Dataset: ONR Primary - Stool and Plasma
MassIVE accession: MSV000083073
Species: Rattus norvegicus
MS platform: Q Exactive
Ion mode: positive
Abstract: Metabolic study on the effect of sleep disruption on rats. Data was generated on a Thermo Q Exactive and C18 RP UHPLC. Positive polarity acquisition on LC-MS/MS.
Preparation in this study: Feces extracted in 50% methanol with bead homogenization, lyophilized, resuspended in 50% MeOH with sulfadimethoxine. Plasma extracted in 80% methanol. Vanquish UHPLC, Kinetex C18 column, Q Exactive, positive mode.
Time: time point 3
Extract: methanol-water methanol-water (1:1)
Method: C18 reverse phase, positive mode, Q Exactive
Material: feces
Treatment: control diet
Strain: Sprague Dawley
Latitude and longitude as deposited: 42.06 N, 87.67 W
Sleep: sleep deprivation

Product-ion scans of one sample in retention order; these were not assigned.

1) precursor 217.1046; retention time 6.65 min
peak_mz Intensity
54.0824 0.055
57.0019 0.057
68.9960 0.065
80.9484 0.138
95.0863 0.069
121.1014 0.119
147.1175 0.086
157.0263 0.084
183.8398 0.081
217.1047 1.000

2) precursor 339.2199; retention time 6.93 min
peak_mz Intensity
56.9655 0.052
70.0983 0.018
79.9484 0.018
87.0030 0.018
140.0645 0.018
321.2104 0.347
321.2503 0.033
322.2139 0.027
339.2210 1.000

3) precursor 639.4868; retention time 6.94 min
peak_mz Intensity
321.2101 0.328
322.2148 0.027
339.2208 1.000
340.2241 0.105
357.2314 0.698
358.2347 0.072
362.2380 0.025
375.2421 0.080
376.2450 0.010
380.2477 0.043
639.4875 0.054

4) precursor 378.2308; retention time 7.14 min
peak_mz Intensity
51.9786 0.024
138.1430 0.027
212.1012 0.031
337.2052 0.334
338.2078 0.052
355.1721 0.058
355.2156 1.000
356.2201 0.066
373.2263 0.148
378.2298 0.055

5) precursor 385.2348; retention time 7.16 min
peak_mz Intensity
51.0588 0.063
52.0469 0.052
73.8750 0.059
89.1117 0.062
151.0757 0.090
159.1163 0.074
161.0957 0.091
175.1116 0.166
189.1276 0.106
191.1068 0.078
343.2232 0.265
385.2342 1.000

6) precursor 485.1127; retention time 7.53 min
peak_mz Intensity
103.9527 0.024
109.1261 0.023
408.9035 0.033
485.1133 1.000

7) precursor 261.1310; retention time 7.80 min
peak_mz Intensity
243.2117 0.125
244.2780 0.064
257.0478 0.080
261.1306 1.000

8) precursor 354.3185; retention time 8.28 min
peak_mz Intensity
57.0708 0.161
61.0112 0.250
71.0862 0.183
75.0269 0.132
77.0060 0.208
79.0216 0.517
91.0579 0.206
93.0372 0.609
95.0164 1.000
107.0524 0.113
117.0733 0.534
121.0679 0.115
131.0887 0.553
135.0832 0.089
145.1045 0.114
313.2900 0.316
331.3026 0.406
354.3207 0.096

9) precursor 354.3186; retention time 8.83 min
peak_mz Intensity
57.0708 0.110
61.0112 0.171
71.0863 0.175
75.0268 0.217
77.0061 0.193
79.0216 0.566
83.0862 0.101
91.0582 0.098
93.0372 0.756
95.0164 1.000
107.0527 0.142
117.0734 0.619
118.0319 0.113
131.0888 0.550
135.0837 0.171
163.1152 0.099
313.2931 0.244
331.3021 0.306

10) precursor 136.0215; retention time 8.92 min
peak_mz Intensity
68.0502 0.036
94.0409 0.044
95.0612 0.061
107.0858 0.076
109.0766 0.099
114.0946 0.035
136.0217 1.000

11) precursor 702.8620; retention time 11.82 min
peak_mz Intensity
63.8916 0.024
77.9458 0.025
90.9772 0.489
96.0488 0.025
158.9641 0.515
226.9515 1.000
259.2806 0.028
294.9393 0.033
301.3447 0.035
329.7176 0.028
362.9246 0.155
377.3803 0.033
494.4419 0.035

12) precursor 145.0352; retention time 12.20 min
peak_mz Intensity
62.9298 0.021
78.9977 0.015
84.9603 0.131
97.0081 0.082
102.9707 0.032
103.9560 0.011
104.0089 0.015
120.9809 0.015
121.9664 0.127
122.0195 1.000
123.0228 0.014
140.0298 0.018
145.0352 0.043

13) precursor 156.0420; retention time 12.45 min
peak_mz Intensity
53.9400 0.018
72.9378 0.775
73.9382 0.040
74.0972 0.134
74.9381 0.018
90.9482 0.260
108.9587 0.067
113.0226 0.018
113.9640 0.951
114.9663 0.073
115.9641 0.104
130.0630 0.093
131.9744 0.587
132.9763 0.060
133.9745 0.024
144.9659 0.030
149.9854 0.019
156.0422 1.000
